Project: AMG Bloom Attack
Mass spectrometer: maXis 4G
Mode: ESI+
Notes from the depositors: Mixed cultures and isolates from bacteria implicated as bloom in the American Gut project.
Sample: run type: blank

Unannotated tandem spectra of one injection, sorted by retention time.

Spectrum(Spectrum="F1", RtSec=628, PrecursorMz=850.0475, peakList={174.902: 4, 182.971: 5, 192.002: 4, 194.865: 4, 194.981: 3, 214.981: 3, 245.940: 13, 246.915: 4, 247.936: 11, 266.923: 8, 313.961: 4, 317.941: 8, 388.903: 4, 556.290: 4, 563.965: 5, 583.966: 6, 624.741: 4, 646.642: 4, 655.987: 7, 675.975: 8, 693.999: 11, 701.744: 4, 725.953: 4, 738.923: 5, 741.024: 5, 808.000: 100, 809.000: 15, 850.041: 17})

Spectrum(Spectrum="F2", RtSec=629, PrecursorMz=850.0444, peakList={161.034: 4, 212.916: 9, 232.927: 5, 243.956: 7, 245.002: 4, 245.966: 5, 246.922: 8, 254.967: 6, 266.923: 5, 297.942: 4, 299.927: 4, 319.931: 6, 358.930: 6, 451.948: 4, 453.807: 4, 471.969: 7, 496.827: 4, 563.973: 4, 583.990: 4, 655.970: 6, 675.982: 12, 741.004: 4, 807.862: 5, 808.002: 100, 809.005: 15, 810.006: 4, 811.044: 4, 850.042: 13})

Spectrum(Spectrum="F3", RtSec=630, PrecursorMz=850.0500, peakList={155.000: 6, 204.972: 5, 232.903: 4, 243.942: 4, 245.935: 14, 246.899: 5, 247.889: 5, 266.932: 5, 285.049: 4, 319.931: 7, 342.922: 5, 354.003: 4, 359.945: 5, 374.847: 4, 449.971: 5, 482.687: 5, 530.086: 4, 543.965: 9, 563.966: 7, 583.967: 5, 612.313: 5, 644.027: 9, 655.978: 5, 675.980: 6, 693.989: 5, 808.000: 100, 809.000: 21, 850.053: 12})

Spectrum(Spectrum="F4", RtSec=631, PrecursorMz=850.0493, peakList={154.995: 3, 167.939: 3, 175.987: 5, 228.909: 3, 232.934: 4, 243.944: 3, 245.939: 10, 246.916: 3, 248.915: 8, 259.938: 4, 319.937: 7, 342.937: 4, 350.954: 3, 359.942: 3, 388.793: 3, 537.554: 3, 543.943: 5, 604.177: 3, 617.800: 3, 655.941: 3, 675.436: 3, 675.998: 8, 807.999: 100, 808.999: 16, 809.055: 6, 810.019: 3, 836.848: 3, 850.038: 19})

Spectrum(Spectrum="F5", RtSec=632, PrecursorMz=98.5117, peakList={77.992: 3, 81.033: 2, 86.005: 5, 87.004: 72, 87.075: 3, 87.106: 3, 89.940: 3, 90.950: 10, 96.009: 100, 96.081: 3, 96.134: 3})

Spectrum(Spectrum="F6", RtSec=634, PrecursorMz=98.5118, peakList={87.004: 61, 90.948: 3, 95.011: 8, 96.009: 100, 97.010: 2})

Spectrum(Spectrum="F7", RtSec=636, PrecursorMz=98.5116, peakList={78.000: 3, 86.007: 8, 87.004: 54, 95.012: 7, 96.009: 100, 97.010: 4})

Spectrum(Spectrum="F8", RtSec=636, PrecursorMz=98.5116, peakList={77.998: 2, 81.033: 3, 86.003: 3, 87.005: 53, 88.000: 2, 90.948: 6, 95.009: 7, 95.028: 2, 95.051: 2, 96.009: 100, 96.081: 2, 97.008: 6})

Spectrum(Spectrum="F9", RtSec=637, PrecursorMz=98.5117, peakList={86.006: 5, 87.004: 53, 95.011: 4, 96.009: 100, 97.011: 5})

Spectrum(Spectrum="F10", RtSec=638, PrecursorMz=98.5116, peakList={78.002: 3, 86.007: 5, 87.003: 55, 95.010: 6, 96.009: 100})

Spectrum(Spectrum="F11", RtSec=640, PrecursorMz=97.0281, peakList={85.022: 16, 86.006: 33, 87.004: 100, 94.007: 14, 95.014: 58})

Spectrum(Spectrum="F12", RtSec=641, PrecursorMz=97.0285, peakList={86.006: 14, 87.004: 100})

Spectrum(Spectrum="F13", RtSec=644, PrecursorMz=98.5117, peakList={81.034: 3, 86.898: 2, 86.961: 3, 87.004: 71, 87.083: 3, 95.011: 6, 95.973: 3, 96.010: 100, 96.092: 3, 96.123: 5})

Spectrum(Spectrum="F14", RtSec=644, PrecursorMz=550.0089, peakList={74.933: 10, 115.959: 50, 131.975: 14, 133.970: 100, 134.972: 11, 151.980: 41, 177.013: 9, 177.990: 11, 219.981: 10, 244.989: 9, 245.940: 13, 247.932: 55, 335.349: 12, 348.821: 9, 424.102: 9, 431.935: 10, 435.762: 10, 470.988: 14, 472.937: 15, 479.743: 9, 480.979: 10, 493.997: 9, 496.489: 9, 517.005: 12, 527.001: 34, 527.498: 29, 528.019: 12, 536.997: 24})

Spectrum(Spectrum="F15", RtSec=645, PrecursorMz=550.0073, peakList={95.009: 9, 104.033: 9, 115.959: 51, 133.972: 100, 138.968: 9, 151.959: 11, 151.981: 58, 181.963: 8, 229.923: 13, 231.904: 9, 238.946: 9, 246.924: 12, 247.934: 31, 313.769: 9, 317.938: 9, 390.960: 9, 410.390: 9, 430.474: 8, 431.953: 9, 461.922: 9, 487.466: 8, 525.998: 9, 526.994: 40, 527.490: 14, 528.009: 10, 531.497: 8, 532.014: 9, 537.002: 18})

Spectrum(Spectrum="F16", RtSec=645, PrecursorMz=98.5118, peakList={86.000: 7, 87.004: 62, 87.029: 4, 87.049: 5, 90.947: 4, 93.019: 4, 94.011: 4, 95.011: 2, 95.083: 5, 95.980: 5, 96.008: 100, 97.005: 5})

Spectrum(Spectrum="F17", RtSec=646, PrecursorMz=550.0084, peakList={95.009: 11, 115.958: 63, 125.073: 11, 133.972: 100, 149.958: 13, 149.985: 15, 151.982: 40, 162.967: 12, 171.012: 11, 229.918: 18, 246.919: 35, 247.929: 26, 279.935: 13, 289.076: 12, 319.930: 15, 321.907: 13, 321.937: 18, 416.986: 14, 442.927: 13, 466.809: 12, 473.962: 15, 480.995: 23, 519.497: 19, 526.994: 45, 527.487: 25, 538.025: 11, 539.522: 22, 543.964: 12})

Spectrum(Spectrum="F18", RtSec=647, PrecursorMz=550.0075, peakList={90.946: 9, 96.050: 9, 113.962: 16, 133.971: 100, 146.172: 8, 149.967: 8, 151.980: 58, 153.993: 9, 233.907: 8, 247.932: 14, 264.925: 7, 317.945: 9, 321.923: 18, 341.955: 11, 386.864: 8, 425.978: 8, 431.508: 9, 470.238: 8, 472.947: 8, 491.844: 8, 496.489: 9, 518.235: 11, 526.944: 8, 526.991: 11, 527.498: 12, 529.026: 10, 537.004: 11, 545.956: 18})

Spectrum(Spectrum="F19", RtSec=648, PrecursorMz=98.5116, peakList={77.999: 7, 86.006: 8, 87.004: 100, 88.005: 5, 88.022: 5, 95.033: 9, 96.010: 98, 96.061: 5, 97.011: 5})

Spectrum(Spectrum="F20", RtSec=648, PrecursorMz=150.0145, peakList={80.992: 4, 91.941: 8, 95.042: 7, 102.970: 5, 105.070: 27, 118.968: 16, 121.966: 9, 122.018: 7, 126.023: 11, 131.091: 5, 131.929: 4, 132.003: 5, 132.970: 6, 139.085: 7, 146.029: 8, 150.014: 100})

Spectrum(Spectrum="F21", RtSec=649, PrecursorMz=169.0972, peakList={80.944: 8, 96.080: 9, 97.007: 12, 98.059: 22, 99.046: 12, 102.962: 16, 103.970: 10, 109.064: 9, 110.080: 12, 111.943: 10, 113.961: 9, 118.945: 10, 121.059: 7, 126.063: 13, 131.974: 15, 136.053: 9, 138.987: 12, 140.129: 8, 140.942: 9, 142.124: 9, 146.965: 7, 146.976: 11, 148.015: 15, 151.098: 8, 151.937: 11, 160.046: 11, 164.000: 8, 169.094: 100})

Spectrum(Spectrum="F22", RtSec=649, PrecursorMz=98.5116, peakList={80.044: 5, 86.005: 5, 87.004: 54, 90.944: 9, 95.012: 18, 96.009: 100})

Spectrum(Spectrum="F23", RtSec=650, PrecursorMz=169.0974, peakList={84.957: 5, 86.058: 7, 116.971: 18, 125.963: 15, 126.094: 10, 131.969: 11, 138.985: 6, 140.077: 8, 142.962: 8, 143.011: 10, 144.994: 8, 148.018: 18, 150.054: 11, 163.070: 12, 169.096: 100})

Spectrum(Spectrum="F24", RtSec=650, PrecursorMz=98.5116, peakList={86.008: 14, 87.003: 73, 87.085: 3, 90.947: 24, 95.011: 15, 95.978: 9, 96.009: 100, 97.009: 5})

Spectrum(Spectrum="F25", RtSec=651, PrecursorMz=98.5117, peakList={81.035: 4, 86.006: 10, 87.003: 48, 88.024: 6, 88.951: 2, 90.947: 8, 92.951: 4, 95.008: 6, 96.009: 100})

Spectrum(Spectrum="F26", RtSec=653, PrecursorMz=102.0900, peakList={79.016: 9, 88.023: 100, 88.089: 3, 97.029: 85, 98.022: 5, 102.092: 16})

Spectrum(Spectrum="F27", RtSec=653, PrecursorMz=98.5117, peakList={78.001: 6, 80.012: 6, 85.994: 5, 87.004: 98, 88.022: 5, 90.945: 3, 95.014: 4, 96.009: 100})

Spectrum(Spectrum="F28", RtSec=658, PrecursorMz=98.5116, peakList={87.005: 28, 90.943: 2, 93.020: 10, 95.012: 4, 96.009: 100, 97.006: 4})

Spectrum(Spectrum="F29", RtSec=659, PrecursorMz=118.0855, peakList={76.934: 8, 87.005: 8, 99.043: 8, 100.075: 5, 113.960: 8, 118.086: 100})

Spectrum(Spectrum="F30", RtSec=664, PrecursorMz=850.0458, peakList={153.990: 5, 227.951: 3, 241.952: 3, 243.937: 8, 245.934: 11, 246.923: 4, 256.973: 4, 314.998: 5, 451.955: 3, 452.822: 3, 458.840: 4, 474.932: 5, 497.310: 4, 534.457: 4, 541.761: 4, 563.969: 6, 564.963: 4, 579.786: 4, 590.388: 4, 605.760: 4, 639.772: 4, 675.979: 11, 693.991: 7, 790.997: 4, 807.643: 4, 807.996: 100, 809.009: 13, 850.044: 12})

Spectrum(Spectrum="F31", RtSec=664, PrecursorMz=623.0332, peakList={232.920: 18, 243.942: 40, 244.923: 19, 245.935: 64, 246.920: 32, 247.934: 48, 265.944: 25, 267.943: 29, 269.939: 20, 274.930: 24, 285.950: 23, 287.946: 25, 289.943: 41, 290.934: 28, 329.962: 17, 331.954: 42, 351.955: 30, 391.972: 25, 393.970: 33, 413.978: 33, 415.970: 18, 455.987: 26, 475.995: 39, 477.982: 19, 540.006: 77, 557.988: 19, 558.029: 22, 623.035: 100})

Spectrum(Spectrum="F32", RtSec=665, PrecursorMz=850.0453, peakList={165.945: 4, 175.989: 10, 183.957: 7, 232.925: 10, 245.936: 13, 247.934: 8, 262.903: 5, 299.926: 6, 317.932: 4, 319.923: 5, 442.182: 5, 458.769: 5, 521.982: 5, 527.279: 6, 543.959: 5, 549.304: 5, 563.958: 7, 583.985: 10, 587.663: 7, 627.976: 6, 675.972: 19, 693.964: 6, 703.464: 6, 807.913: 12, 807.997: 100, 808.996: 10, 810.019: 5, 850.047: 9})

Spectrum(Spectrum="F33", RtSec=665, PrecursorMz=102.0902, peakList={80.016: 7, 85.026: 3, 85.066: 8, 88.023: 100, 97.029: 99, 98.942: 7, 102.091: 41})

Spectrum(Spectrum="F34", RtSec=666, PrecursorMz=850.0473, peakList={164.961: 6, 167.938: 5, 215.974: 5, 226.916: 4, 236.959: 4, 243.949: 5, 245.937: 15, 246.934: 9, 265.944: 5, 283.914: 4, 289.095: 4, 299.929: 8, 328.944: 4, 351.866: 5, 359.940: 4, 471.954: 4, 624.810: 4, 675.967: 8, 676.011: 4, 693.244: 4, 693.992: 10, 755.198: 4, 761.780: 4, 807.758: 4, 808.001: 100, 808.998: 17, 846.970: 4, 850.042: 17})

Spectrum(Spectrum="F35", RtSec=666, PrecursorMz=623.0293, peakList={182.969: 20, 204.975: 30, 206.962: 17, 210.920: 31, 212.916: 36, 243.942: 60, 244.928: 28, 245.936: 100, 246.925: 30, 247.930: 49, 263.952: 17, 264.934: 18, 267.938: 25, 274.925: 24, 285.952: 20, 287.946: 21, 289.945: 34, 309.959: 18, 331.961: 32, 351.954: 33, 393.967: 49, 413.978: 41, 455.990: 29, 475.992: 46, 477.990: 37, 540.009: 27, 558.017: 27, 623.034: 94})

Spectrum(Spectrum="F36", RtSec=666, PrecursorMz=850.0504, peakList={155.001: 9, 183.955: 10, 185.951: 4, 235.954: 5, 241.948: 6, 243.947: 7, 245.939: 5, 247.012: 4, 247.935: 9, 270.964: 5, 388.982: 5, 390.941: 5, 462.190: 5, 508.810: 5, 543.964: 12, 544.039: 6, 611.869: 4, 655.969: 9, 662.334: 4, 675.991: 17, 690.968: 5, 693.990: 6, 695.986: 4, 731.011: 5, 788.295: 6, 808.002: 100, 809.001: 16, 850.044: 28})

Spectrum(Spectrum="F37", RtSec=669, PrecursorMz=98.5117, peakList={86.999: 45, 88.023: 4, 90.948: 5, 96.009: 100})

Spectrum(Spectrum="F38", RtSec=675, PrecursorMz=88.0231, peakList={87.003: 100, 87.060: 19})

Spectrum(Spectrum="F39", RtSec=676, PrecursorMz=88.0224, peakList={87.003: 100, 88.073: 19, 88.085: 18, 88.111: 11})

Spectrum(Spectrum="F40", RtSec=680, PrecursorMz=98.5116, peakList={78.002: 3, 86.008: 2, 87.004: 75, 87.047: 3, 90.946: 6, 95.011: 13, 96.009: 100})

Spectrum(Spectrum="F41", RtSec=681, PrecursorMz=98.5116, peakList={78.001: 2, 86.006: 2, 87.004: 43, 96.009: 100})

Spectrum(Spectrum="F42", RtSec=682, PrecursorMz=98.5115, peakList={86.005: 3, 87.004: 59, 89.939: 2, 90.949: 4, 95.012: 6, 96.008: 100, 97.008: 6})

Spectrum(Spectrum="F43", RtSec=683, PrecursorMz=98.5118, peakList={77.998: 3, 86.009: 2, 87.004: 46, 88.023: 4, 90.949: 3, 95.011: 4, 96.009: 100, 97.009: 5})

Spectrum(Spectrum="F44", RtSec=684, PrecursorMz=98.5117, peakList={86.007: 4, 87.003: 59, 87.094: 3, 88.004: 3, 88.947: 3, 90.945: 4, 95.012: 2, 96.009: 100, 96.054: 3, 97.008: 7})

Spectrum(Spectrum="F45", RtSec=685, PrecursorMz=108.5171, peakList={86.006: 11, 87.004: 42, 94.976: 2, 95.012: 23, 96.008: 100, 104.016: 5, 105.012: 31, 106.015: 2})

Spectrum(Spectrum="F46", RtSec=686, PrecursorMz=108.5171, peakList={86.005: 8, 87.004: 62, 90.944: 2, 95.011: 24, 96.008: 100, 97.009: 2, 104.015: 3, 105.014: 17, 106.018: 2})

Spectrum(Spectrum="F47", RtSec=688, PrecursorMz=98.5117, peakList={86.007: 9, 87.004: 43, 87.924: 2, 90.947: 5, 95.012: 10, 96.009: 100, 97.008: 7})

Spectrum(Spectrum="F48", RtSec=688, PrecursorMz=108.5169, peakList={77.997: 3, 86.006: 13, 87.004: 57, 87.040: 2, 90.946: 2, 94.012: 2, 95.011: 21, 96.008: 100, 97.010: 2, 98.013: 2, 99.950: 3, 104.017: 5, 105.014: 20, 106.016: 4, 107.016: 3})

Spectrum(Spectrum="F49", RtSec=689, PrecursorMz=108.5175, peakList={77.004: 2, 85.958: 3, 86.003: 2, 87.004: 52, 90.906: 2, 90.945: 3, 95.010: 4, 95.967: 2, 96.009: 100, 98.011: 5, 99.944: 4, 100.855: 2, 105.014: 22})

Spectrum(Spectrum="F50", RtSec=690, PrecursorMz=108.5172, peakList={76.993: 2, 78.002: 2, 86.006: 9, 87.004: 65, 90.902: 3, 95.012: 35, 96.009: 100, 97.009: 4, 103.017: 2, 104.017: 4, 105.014: 27, 106.017: 5})

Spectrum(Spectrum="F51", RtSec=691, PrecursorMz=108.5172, peakList={86.005: 7, 87.005: 64, 87.117: 2, 88.950: 2, 90.903: 5, 95.011: 18, 96.009: 100, 96.999: 3, 98.013: 3, 104.017: 7, 105.014: 45, 106.016: 3})
